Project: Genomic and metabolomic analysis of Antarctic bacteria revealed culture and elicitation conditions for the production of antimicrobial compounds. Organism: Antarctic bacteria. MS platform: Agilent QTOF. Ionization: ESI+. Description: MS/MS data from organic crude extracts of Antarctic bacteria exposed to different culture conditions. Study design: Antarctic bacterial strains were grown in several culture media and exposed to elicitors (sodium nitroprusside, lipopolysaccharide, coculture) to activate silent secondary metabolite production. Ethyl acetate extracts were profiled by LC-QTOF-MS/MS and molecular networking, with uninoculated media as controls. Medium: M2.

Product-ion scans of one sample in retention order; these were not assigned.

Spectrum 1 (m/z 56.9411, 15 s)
55.933 999 | 56.934 132 | 56.264 43

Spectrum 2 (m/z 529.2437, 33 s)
80.049 999 | 169.085 633 | 98.094 541 | 195.100 512 | 346.843 482 | 193.094 476 | 92.974 456 | 276.971 447 | 187.054 437 | 70.072 417 | 257.099 378 | 156.002 363 | 350.166 361 | 283.122 336 | 150.091 301 | 108.039 294 | 369.202 282 | 282.133 277 | 290.135 268 | 316.105 262 | 180.084 232 | 140.072 212 | 464.208 211 | 189.993 207 | 281.908 200 | 67.053 184 | 221.095 161 | 149.105 147 | 183.019 134 | 250.115 124 | 349.191 122 | 122.052 115 | 264.120 91 | 327.142 71

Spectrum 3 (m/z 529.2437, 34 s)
83.012 999 | 180.115 779 | 368.188 540 | 153.097 465 | 438.198 449 | 179.079 386 | 158.031 364 | 183.079 315 | 350.166 272 | 198.133 248 | 168.977 186 | 254.088 174 | 86.060 170 | 195.069 156 | 306.139 151 | 221.932 144 | 177.052 139 | 218.079 130 | 166.093 104 | 94.065 102

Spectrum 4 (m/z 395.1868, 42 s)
105.042 999 | 126.043 501 | 119.076 361 | 69.031 343 | 162.089 302 | 142.040 298 | 67.015 262 | 160.053 261 | 175.107 257 | 113.974 212 | 114.007 205 | 165.052 200 | 203.799 189 | 110.073 166 | 157.014 139 | 149.135 90 | 174.993 75

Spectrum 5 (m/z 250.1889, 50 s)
70.048 999 | 78.015 314 | 94.043 258 | 93.033 248 | 67.040 185 | 77.018 156 | 79.020 144 | 79.035 138 | 105.030 133 | 51.012 132 | 71.051 90 | 92.029 76 | 56.926 76 | 72.065 73 | 67.026 70 | 56.949 70 | 53.024 67 | 66.032 61 | 55.040 57 | 82.044 55 | 107.043 52 | 52.017 52 | 65.021 48 | 104.028 44 | 120.048 42 | 52.934 38 | 55.920 32 | 193.031 31 | 80.028 23

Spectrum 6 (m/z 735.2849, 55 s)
327.072 999 | 328.072 586 | 354.083 538 | 301.057 532 | 356.082 501 | 329.070 439 | 330.056 436 | 283.047 384 | 372.092 341 | 310.057 340 | 303.050 317 | 345.080 301 | 309.066 292 | 285.038 274 | 286.056 261 | 289.038 254 | 374.091 249 | 242.020 237 | 260.032 231 | 312.039 230 | 188.011 230 | 311.058 208 | 215.023 196 | 336.069 187 | 259.043 186 | 373.097 186 | 244.020 172 | 347.078 151 | 287.034 139 | 332.045 136 | 269.032 133 | 261.043 123 | 302.057 119 | 305.032 111 | 304.057 105 | 259.011 101

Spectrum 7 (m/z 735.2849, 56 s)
327.072 999 | 329.069 691 | 301.058 636 | 328.071 552 | 330.056 546 | 372.094 511 | 356.081 500 | 354.087 447 | 303.035 402 | 309.059 380 | 303.055 367 | 283.051 353 | 188.012 309 | 374.091 288 | 345.082 265 | 285.034 245 | 260.034 238 | 332.050 228 | 311.054 228 | 217.016 211 | 305.036 207 | 259.045 198 | 286.052 182 | 336.073 181 | 215.020 180 | 242.020 171 | 311.070 170 | 287.045 165 | 373.096 163 | 312.044 157 | 355.087 155 | 262.032 154 | 155.079 149 | 289.040 132 | 261.043 126 | 287.021 121

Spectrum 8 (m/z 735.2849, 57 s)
329.070 999 | 354.082 972 | 328.068 912 | 327.076 903 | 301.058 797 | 330.058 779 | 372.094 739 | 345.082 627 | 303.044 523 | 215.022 477 | 285.038 474 | 309.060 467 | 283.046 418 | 336.078 391 | 310.059 391 | 356.082 389 | 287.038 367 | 188.009 350 | 260.035 347 | 286.055 344 | 244.021 311 | 374.089 309 | 355.088 294 | 312.051 293 | 311.059 288 | 305.038 271 | 242.019 261 | 347.080 256 | 155.081 223 | 259.049 219 | 289.040 218 | 262.029 213 | 373.095 208 | 269.029 205 | 401.096 193 | 261.043 190

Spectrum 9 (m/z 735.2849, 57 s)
372.095 999 | 329.070 981 | 327.072 977 | 301.057 884 | 354.084 873 | 328.069 652 | 303.051 590 | 283.047 545 | 330.046 532 | 330.068 498 | 374.090 493 | 242.019 491 | 356.078 435 | 260.029 416 | 309.062 373 | 311.064 365 | 285.036 356 | 312.049 331 | 215.021 331 | 336.068 310 | 188.010 293 | 217.014 284 | 345.085 281 | 332.047 278 | 310.058 273 | 269.030 259 | 314.030 232 | 355.085 230 | 287.036 222 | 305.032 218 | 287.050 215 | 259.044 186 | 337.066 183 | 289.037 179 | 176.986 169 | 244.016 167

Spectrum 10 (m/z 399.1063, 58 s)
62.916 999 | 69.018 858 | 67.041 480 | 94.044 342 | 129.943 324 | 89.919 299 | 56.037 298 | 68.035 286 | 91.916 218 | 64.914 208 | 108.057 198 | 82.048 188 | 128.935 187 | 120.053 158 | 130.945 153 | 98.038 148 | 84.024 147 | 91.936 142 | 110.036 139 | 131.940 128 | 184.955 120 | 106.042 118 | 159.946 115 | 119.938 114 | 84.060 113 | 115.933 112 | 147.931 111 | 145.947 104 | 144.958 104 | 159.935 102 | 82.008 101 | 83.029 101 | 147.947 100 | 70.021 100 | 183.940 98 | 57.042 92

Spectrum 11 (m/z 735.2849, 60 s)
327.074 999 | 328.073 632 | 329.072 590 | 301.057 495 | 354.081 483 | 312.041 415 | 303.051 388 | 215.023 382 | 356.082 367 | 260.030 351 | 188.009 341 | 309.059 337 | 310.060 334 | 283.048 321 | 285.023 302 | 287.035 265 | 330.061 255 | 190.008 235 | 345.085 233 | 374.090 200 | 285.045 180 | 242.019 174 | 336.073 171 | 286.057 143 | 271.023 142 | 284.060 141 | 257.032 141 | 347.082 139 | 287.057 138 | 155.078 138 | 372.095 129 | 332.042 125 | 82.065 120 | 289.040 120 | 174.992 112 | 217.024 111

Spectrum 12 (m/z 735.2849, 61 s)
327.074 999 | 354.084 720 | 301.058 634 | 330.066 551 | 188.011 495 | 328.072 458 | 329.071 428 | 310.060 428 | 283.045 414 | 356.085 391 | 372.097 386 | 309.060 372 | 336.070 304 | 285.026 274 | 217.015 265 | 312.042 262 | 215.025 243 | 62.925 217 | 260.034 215 | 303.059 212 | 332.046 211 | 286.061 206 | 190.007 187 | 355.080 187 | 311.060 187 | 183.977 185 | 303.038 171 | 242.033 164 | 287.036 163 | 155.081 150 | 314.037 141 | 302.054 140 | 216.005 137 | 288.035 131 | 345.086 127 | 239.019 117

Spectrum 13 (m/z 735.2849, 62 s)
327.073 999 | 356.078 548 | 283.046 521 | 215.025 469 | 328.071 450 | 303.050 438 | 354.079 412 | 329.074 391 | 301.055 377 | 312.041 337 | 188.010 314 | 310.059 311 | 314.035 311 | 242.021 304 | 287.025 300 | 309.059 281 | 269.037 270 | 374.090 215 | 287.046 213 | 345.081 200 | 330.045 191 | 330.068 188 | 373.107 173 | 372.099 170 | 218.016 161 | 244.014 158 | 285.046 153 | 217.017 152 | 285.026 150 | 347.075 148 | 190.005 144 | 260.032 142 | 357.081 136 | 286.057 135 | 399.109 135 | 332.048 133

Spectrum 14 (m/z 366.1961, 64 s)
115.047 999 | 172.106 761 | 55.052 703 | 108.053 698 | 224.982 599 | 140.044 534 | 156.080 520 | 147.086 506 | 221.067 486 | 69.033 462 | 102.014 359 | 142.076 352 | 231.815 344 | 80.967 294 | 121.988 273 | 125.967 254 | 180.078 200 | 176.051 169 | 263.094 161 | 78.044 128 | 120.950 127

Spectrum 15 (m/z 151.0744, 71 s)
51.015 999 | 77.027 370 | 67.008 219 | 62.006 194 | 94.050 157 | 65.026 156 | 52.022 114 | 53.034 101 | 75.015 72 | 63.015 61 | 66.036 38 | 80.038 38 | 54.028 29

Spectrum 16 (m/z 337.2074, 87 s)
84.083 999 | 144.041 854 | 151.084 746 | 230.079 625 | 169.074 588 | 68.050 574 | 56.048 516 | 238.128 497 | 55.041 481 | 145.071 477 | 133.078 458 | 232.097 331 | 148.995 330 | 118.066 275 | 95.058 268 | 91.057 203 | 195.082 201 | 190.102 137 | 179.087 125 | 84.108 34

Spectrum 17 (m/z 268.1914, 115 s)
77.030 999 | 167.055 620 | 168.062 583 | 118.053 525 | 91.044 451 | 117.044 398 | 141.053 265 | 65.033 258 | 128.050 230 | 166.047 210 | 107.050 209 | 92.050 204 | 155.051 170 | 183.072 167 | 182.070 166 | 119.055 149 | 106.052 134 | 130.059 128 | 154.046 126 | 116.048 110 | 66.039 108 | 53.032 102 | 177.045 96 | 165.045 84 | 103.040 82 | 80.039 80 | 78.030 73 | 143.060 70 | 169.068 69 | 93.049 68 | 132.053 67 | 129.051 66 | 184.084 64 | 67.018 62 | 127.038 58 | 164.029 57

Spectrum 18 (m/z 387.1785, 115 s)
105.059 999 | 77.030 385 | 79.046 362 | 103.043 187 | 106.061 92 | 91.044 88 | 78.034 47 | 80.049 26 | 51.017 24 | 53.034 18 | 104.046 17 | 65.032 14 | 93.058 12

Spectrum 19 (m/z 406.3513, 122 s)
70.058 999 | 57.063 691 | 88.064 204 | 59.069 128 | 84.074 110 | 72.073 109 | 58.058 100 | 71.057 90 | 68.043 81 | 74.049 80 | 228.061 58 | 72.035 52 | 53.033 49 | 89.071 49 | 56.046 30 | 377.011 27 | 93.064 25

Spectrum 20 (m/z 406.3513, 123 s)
70.057 999 | 57.063 793 | 58.058 259 | 102.078 193 | 132.996 95 | 84.068 90 | 82.055 88 | 81.940 87 | 67.031 87 | 88.067 85 | 332.787 77 | 74.054 67 | 62.049 61 | 146.102 54 | 55.046 51 | 71.058 42 | 359.435 41 | 243.063 39 | 108.044 38 | 60.036 38 | 56.051 32 | 320.092 31 | 319.066 18 | 86.086 13

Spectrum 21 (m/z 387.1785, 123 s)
105.058 999 | 79.046 659 | 77.030 614 | 103.043 206 | 106.061 91 | 91.043 83 | 78.031 65 | 51.016 41 | 119.036 25 | 102.031 23 | 80.049 21 | 103.126 20 | 245.032 13 | 53.033 12 | 89.027 12 | 104.046 12 | 66.038 12 | 93.059 10

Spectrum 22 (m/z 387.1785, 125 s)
105.088 999 | 77.051 541 | 79.068 327 | 103.071 242 | 106.089 165 | 51.030 64 | 91.070 59 | 78.053 42 | 65.049 28 | 80.069 24 | 70.074 20 | 110.114 17 | 81.072 16 | 52.033 14 | 171.129 13 | 246.133 12 | 270.149 12 | 181.100 11 | 200.115 11 | 119.070 11

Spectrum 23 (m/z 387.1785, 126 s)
105.059 999 | 77.030 385 | 79.046 376 | 103.042 161 | 106.064 98 | 91.045 60 | 104.045 31 | 92.045 26 | 65.030 24 | 96.067 19 | 51.016 17 | 229.051 15 | 130.051 14 | 78.033 14 | 80.047 13 | 55.047 12 | 52.019 12 | 220.074 11 | 53.031 10 | 224.061 10

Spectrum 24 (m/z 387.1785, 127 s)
105.059 999 | 77.031 488 | 79.045 368 | 103.042 209 | 106.064 90 | 78.033 80 | 91.045 78 | 65.032 72 | 80.049 60 | 51.018 52 | 55.048 35 | 331.013 29 | 104.049 21 | 57.065 19 | 132.074 18 | 131.055 16 | 200.061 15 | 186.046 15 | 70.057 14 | 198.105 14 | 96.058 14 | 53.033 13 | 285.024 12 | 119.069 12 | 83.044 12 | 120.037 11 | 95.037 11

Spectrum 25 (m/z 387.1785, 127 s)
105.057 999 | 77.029 530 | 79.045 495 | 103.042 246 | 106.059 92 | 65.032 64 | 91.043 54 | 51.016 44 | 117.057 33 | 57.061 30 | 154.056 28 | 55.048 27 | 104.049 25 | 200.053 24 | 80.047 23 | 83.040 21 | 169.059 19 | 127.038 18 | 289.052 18 | 128.048 17 | 93.048 17 | 92.050 16 | 53.031 16 | 119.032 14 | 175.001 13 | 69.028 13 | 276.067 13 | 132.076 13 | 102.031 13 | 187.048 12 | 71.040 11 | 168.050 11 | 147.107 10

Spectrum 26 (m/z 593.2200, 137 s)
86.095 999 | 223.092 909 | 333.038 739 | 96.043 728 | 239.127 587 | 237.065 576 | 333.052 513 | 151.130 486 | 255.105 485 | 182.113 467 | 144.082 390 | 130.060 389 | 316.068 336 | 183.121 289 | 293.061 285 | 289.023 277 | 211.099 260 | 265.054 248 | 182.127 239 | 317.067 224 | 261.064 215 | 362.062 175 | 184.102 170 | 301.197 166 | 130.084 163 | 358.092 145 | 306.061 85

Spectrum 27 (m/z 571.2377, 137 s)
293.069 999 | 294.085 828 | 267.075 502 | 265.059 470 | 311.063 270 | 239.077 215 | 294.052 194 | 268.076 130 | 295.068 116 | 266.061 105 | 86.095 100 | 237.060 79 | 250.053 78 | 307.081 65 | 222.049 64 | 238.065 64 | 284.065 61 | 211.087 58 | 88.074 56 | 209.071 55 | 224.070 52 | 57.067 51 | 206.091 50 | 223.056 50 | 154.063 50 | 85.081 47 | 264.073 47 | 210.069 47 | 157.071 47 | 283.081 45 | 197.069 43 | 223.086 43 | 281.084 41 | 180.064 40 | 350.097 40 | 279.104 38

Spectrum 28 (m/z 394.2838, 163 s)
183.071 999 | 184.079 892 | 93.048 867 | 107.048 647 | 55.049 620 | 134.033 299 | 167.052 268 | 120.065 267 | 92.039 258 | 168.057 224 | 182.061 214 | 94.050 171 | 169.069 168 | 80.040 164 | 185.085 162 | 81.049 158 | 135.071 124 | 106.040 113 | 108.055 113 | 118.038 109 | 133.026 107 | 106.016 98 | 166.044 97 | 144.055 95 | 135.033 81 | 121.068 80 | 57.064 80 | 65.032 77 | 128.044 77 | 56.052 72 | 130.047 71 | 78.022 65 | 141.058 62 | 83.072 58 | 181.053 52 | 143.056 50

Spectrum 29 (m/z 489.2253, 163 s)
105.059 999 | 77.030 129 | 79.047 119 | 91.044 97 | 106.061 86 | 103.043 71 | 119.038 37 | 55.049 22 | 80.048 13 | 69.025 13 | 93.061 12 | 221.080 12

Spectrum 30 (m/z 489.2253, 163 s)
105.069 999 | 79.053 116 | 91.054 111 | 106.072 107 | 77.038 104 | 103.053 51 | 119.048 42 | 69.032 27 | 51.022 21 | 92.060 20 | 78.038 18 | 55.014 14 | 59.048 14 | 93.070 13 | 65.035 13 | 95.047 13 | 221.110 11 | 74.013 11 | 85.027 10

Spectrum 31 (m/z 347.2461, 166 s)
158.095 999 | 144.080 984 | 117.055 637 | 91.053 503 | 132.078 365 | 130.064 260 | 106.063 243 | 118.062 232 | 145.084 216 | 77.037 208 | 131.072 190 | 143.072 178 | 115.053 158 | 159.097 144 | 287.148 142 | 272.124 103 | 301.171 101 | 141.066 96 | 258.108 96 | 92.054 80 | 231.111 77 | 171.100 77 | 274.149 73 | 288.155 72 | 146.094 68 | 174.125 68 | 116.047 67 | 315.185 66 | 245.104 66 | 261.142 66 | 134.097 64 | 78.039 63 | 105.070 63 | 142.068 63 | 133.086 61 | 233.109 61

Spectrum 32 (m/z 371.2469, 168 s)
339.184 999 | 340.185 321 | 157.087 179 | 184.110 171 | 158.094 81 | 182.095 73 | 325.166 63 | 198.125 56 | 341.189 52 | 168.077 39 | 326.166 38 | 310.138 28 | 323.156 27 | 355.212 20 | 356.217 19 | 181.085 18 | 324.164 17 | 167.072 15 | 199.129 14 | 183.101 13 | 337.168 13 | 171.108 13

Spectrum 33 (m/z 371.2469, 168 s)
339.184 999 | 340.188 353 | 157.088 156 | 184.111 144 | 325.168 98 | 182.095 78 | 341.191 54 | 158.094 37 | 326.164 30 | 198.129 30 | 159.096 24 | 324.155 23 | 185.112 20 | 183.099 20 | 168.079 16 | 181.087 13 | 115.051 12 | 156.079 12 | 169.084 11 | 166.068 10

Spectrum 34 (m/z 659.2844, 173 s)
130.063 999 | 123.086 831 | 83.050 816 | 140.101 727 | 85.062 687 | 85.045 569 | 132.043 490 | 419.223 390 | 442.193 367 | 379.155 337 | 356.106 289 | 88.070 240 | 383.131 236 | 455.348 220 | 388.271 219 | 405.178 201 | 114.063 191 | 103.052 174 | 390.236 130 | 183.096 102 | 222.116 86 | 160.109 73 | 174.121 61 | 488.277 43

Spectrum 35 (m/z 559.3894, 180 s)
198.125 999 | 514.313 699 | 371.244 680 | 199.132 624 | 356.218 405 | 214.156 356 | 357.227 335 | 372.250 327 | 355.215 312 | 158.094 262 | 515.317 236 | 341.197 207 | 528.329 192 | 174.125 191 | 184.110 187 | 172.114 162 | 342.200 157 | 529.334 122 | 387.278 112 | 513.320 103 | 132.079 102 | 498.286 96 | 358.233 94 | 499.288 93 | 458.255 93 | 315.187 91 | 171.098 88 | 215.155 87 | 200.133 81 | 373.251 79 | 182.094 78 | 484.271 67 | 501.295 66 | 210.119 61 | 169.083 57 | 457.232 56

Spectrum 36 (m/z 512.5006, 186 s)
57.079 999 | 70.076 284 | 71.098 217 | 88.091 199 | 58.081 89 | 102.109 74 | 273.180 56 | 55.064 47 | 81.082 47 | 204.073 42 | 84.095 41 | 82.085 40 | 184.144 35 | 89.093 35 | 69.082 34 | 100.096 33 | 174.156 33 | 220.146 32 | 158.121 27 | 283.324 26 | 179.062 24 | 106.102 24 | 72.091 24 | 247.174 23 | 144.103 22 | 230.114 22 | 147.149 21 | 67.063 20 | 105.090 19 | 256.296 18 | 212.147 18 | 154.089 17 | 73.039 17 | 85.113 16 | 208.134 13 | 72.101 12

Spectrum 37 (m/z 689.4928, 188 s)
55.063 999 | 95.103 728 | 159.132 580 | 174.157 547 | 57.079 524 | 67.067 393 | 527.429 282 | 107.103 240 | 447.351 236 | 83.097 200 | 414.270 185 | 93.082 183 | 171.131 183 | 109.119 177 | 198.160 171 | 564.332 151 | 328.249 147 | 121.120 146 | 370.301 145 | 607.429 129 | 216.204 120 | 493.286 112 | 418.403 100 | 69.087 90 | 81.085 84 | 71.061 82 | 302.213 67 | 501.384 67 | 526.405 67 | 237.144 57 | 372.315 51 | 452.280 48

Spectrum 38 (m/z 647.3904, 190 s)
57.069 999 | 147.116 258 | 235.045 243 | 161.133 166 | 95.046 126 | 55.057 125 | 148.122 105 | 85.027 95 | 94.077 81 | 59.071 74 | 159.022 69 | 396.204 63 | 291.117 62 | 132.097 57 | 58.072 55 | 236.051 53 | 549.814 47 | 141.006 47 | 375.052 42 | 133.102 41 | 214.049 40 | 121.065 39 | 67.053 34 | 371.240 34 | 58.005 33 | 132.082 28 | 535.308 23 | 384.207 22 | 105.066 20 | 647.394 16 | 69.067 13

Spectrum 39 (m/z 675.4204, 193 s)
133.104 999 | 69.034 859 | 107.088 712 | 174.121 642 | 390.195 579 | 413.230 499 | 214.155 480 | 135.077 396 | 120.085 374 | 162.077 368 | 169.102 299 | 450.249 284 | 131.079 278 | 397.188 266 | 105.065 252 | 203.153 218 | 119.082 204 | 675.422 196 | 119.158 195 | 534.212 184 | 478.402 164 | 543.276 133 | 356.210 125 | 383.170 106 | 646.415 76

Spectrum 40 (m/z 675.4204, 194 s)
119.083 999 | 83.046 545 | 392.371 429 | 256.256 425 | 145.092 413 | 88.079 341 | 137.056 329 | 371.238 300 | 499.297 235 | 101.019 219 | 136.082 218 | 107.082 157 | 113.064 139 | 559.274 85 | 550.801 48

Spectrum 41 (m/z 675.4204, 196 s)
174.123 999 | 81.067 699 | 57.033 609 | 93.066 582 | 391.147 568 | 302.290 436 | 109.061 427 | 83.046 322 | 214.170 305 | 66.006 282 | 638.055 260 | 243.100 253 | 250.108 246 | 447.268 236 | 133.061 231 | 318.125 228 | 531.267 212 | 73.030 205 | 159.101 160 | 235.048 156 | 505.269 123 | 420.266 97
